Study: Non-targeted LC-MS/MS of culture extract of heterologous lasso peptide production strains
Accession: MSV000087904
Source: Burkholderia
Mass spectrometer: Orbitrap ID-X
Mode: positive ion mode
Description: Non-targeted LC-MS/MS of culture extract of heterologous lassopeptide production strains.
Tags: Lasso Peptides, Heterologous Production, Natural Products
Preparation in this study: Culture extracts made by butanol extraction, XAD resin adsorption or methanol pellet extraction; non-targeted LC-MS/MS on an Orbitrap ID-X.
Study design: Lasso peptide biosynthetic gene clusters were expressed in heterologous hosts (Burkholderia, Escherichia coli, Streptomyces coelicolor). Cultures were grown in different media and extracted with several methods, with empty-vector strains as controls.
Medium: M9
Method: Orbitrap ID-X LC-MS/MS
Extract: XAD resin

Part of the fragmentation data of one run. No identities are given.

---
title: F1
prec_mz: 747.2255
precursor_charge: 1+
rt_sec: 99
mz: [385.162, 385.069, 339.155, 305.110, 283.128, 219.072, 144.055, 139.100, 122.073]
intensity: [100, 10, 2, 3, 8, 4, 6, 5, 19]

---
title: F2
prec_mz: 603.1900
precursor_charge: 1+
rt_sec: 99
mz: [283.122, 241.118, 223.107, 194.081, 122.071]
intensity: [100, 12, 14, 5, 2]

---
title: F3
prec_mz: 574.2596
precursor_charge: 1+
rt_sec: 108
mz: [574.259, 503.221, 491.185, 457.216, 432.184, 420.149, 408.185, 386.182, 374.144, 349.111, 84.080]
intensity: [80, 20, 100, 4, 5, 58, 2, 3, 5, 9, 11]

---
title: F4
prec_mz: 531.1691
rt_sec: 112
mz: [531.168, 372.133, 315.094, 281.106, 167.092, 156.058, 149.081, 139.097, 124.086, 123.078, 122.071, 115.020, 110.071, 86.059, 84.080, 84.044, 81.044, 72.080]
intensity: [23, 19, 16, 4, 8, 5, 5, 4, 6, 6, 100, 13, 5, 3, 6, 3, 4, 12]

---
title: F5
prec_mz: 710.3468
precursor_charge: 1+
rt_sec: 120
mz: [457.213, 408.234, 400.191, 383.165, 380.238, 325.157, 311.178, 303.136, 270.150, 268.134, 236.144, 187.111, 171.079, 169.136, 155.084, 127.089, 122.073, 86.061]
intensity: [44, 10, 100, 17, 10, 11, 10, 50, 12, 15, 11, 9, 15, 9, 39, 81, 9, 16]

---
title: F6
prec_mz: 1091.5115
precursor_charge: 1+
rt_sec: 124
mz: [1091.508, 678.319, 607.283, 550.262, 542.258, 485.233, 479.225, 414.199, 408.188, 351.166, 323.171, 301.150, 280.130, 244.129, 183.076, 171.076, 147.076, 127.087]
intensity: [35, 49, 44, 16, 5, 10, 39, 100, 48, 26, 8, 14, 7, 47, 13, 4, 5, 4]

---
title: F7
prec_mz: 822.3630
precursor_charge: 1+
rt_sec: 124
mz: [822.368, 636.264, 624.298, 511.250, 466.193, 454.229, 438.198, 409.172, 369.140, 357.176, 351.129, 294.109, 268.128, 244.128, 187.107, 171.076, 143.081, 127.086]
intensity: [10, 10, 62, 5, 7, 100, 18, 7, 5, 26, 7, 5, 12, 6, 19, 23, 6, 5]

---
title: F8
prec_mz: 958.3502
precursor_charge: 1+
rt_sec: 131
mz: [958.343, 940.335, 856.597, 778.287, 574.220, 556.209, 430.180, 412.170, 394.159, 376.151, 352.147, 250.117, 239.875, 222.123, 177.089, 165.065, 149.070, 147.054]
intensity: [100, 18, 4, 5, 48, 50, 9, 72, 83, 5, 8, 21, 3, 3, 5, 11, 4, 7]

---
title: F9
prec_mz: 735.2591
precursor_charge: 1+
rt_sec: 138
mz: [717.261, 588.202, 459.157, 455.169, 380.135, 315.100, 308.097, 300.118, 283.128, 233.063, 179.051, 167.096, 149.085, 127.089, 123.081, 122.073, 120.083, 115.023]
intensity: [11, 17, 76, 21, 10, 86, 11, 16, 15, 11, 15, 20, 12, 11, 13, 100, 33, 19]

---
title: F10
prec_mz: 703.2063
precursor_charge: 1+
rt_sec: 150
mz: [630.185, 483.113, 429.101, 346.146, 297.105, 296.103, 295.099, 279.033, 277.124, 259.113, 249.058, 231.048, 130.052, 127.088, 122.073, 121.086, 120.082, 86.061]
intensity: [15, 21, 28, 13, 14, 25, 37, 15, 15, 12, 14, 22, 11, 11, 29, 14, 100, 12]

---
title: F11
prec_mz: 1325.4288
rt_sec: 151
mz: [443.151, 442.147, 313.105, 296.097, 295.094, 176.057]
intensity: [4, 11, 9, 26, 100, 3]

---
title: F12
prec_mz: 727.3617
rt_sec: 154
mz: [578.325, 430.236, 420.255, 377.138, 289.229, 272.093, 202.195, 171.079, 159.079, 150.057, 131.084, 129.104, 127.088, 122.073, 89.109, 86.098, 86.061, 84.082]
intensity: [100, 5, 17, 5, 8, 7, 13, 8, 8, 8, 6, 5, 7, 9, 8, 9, 14, 8]
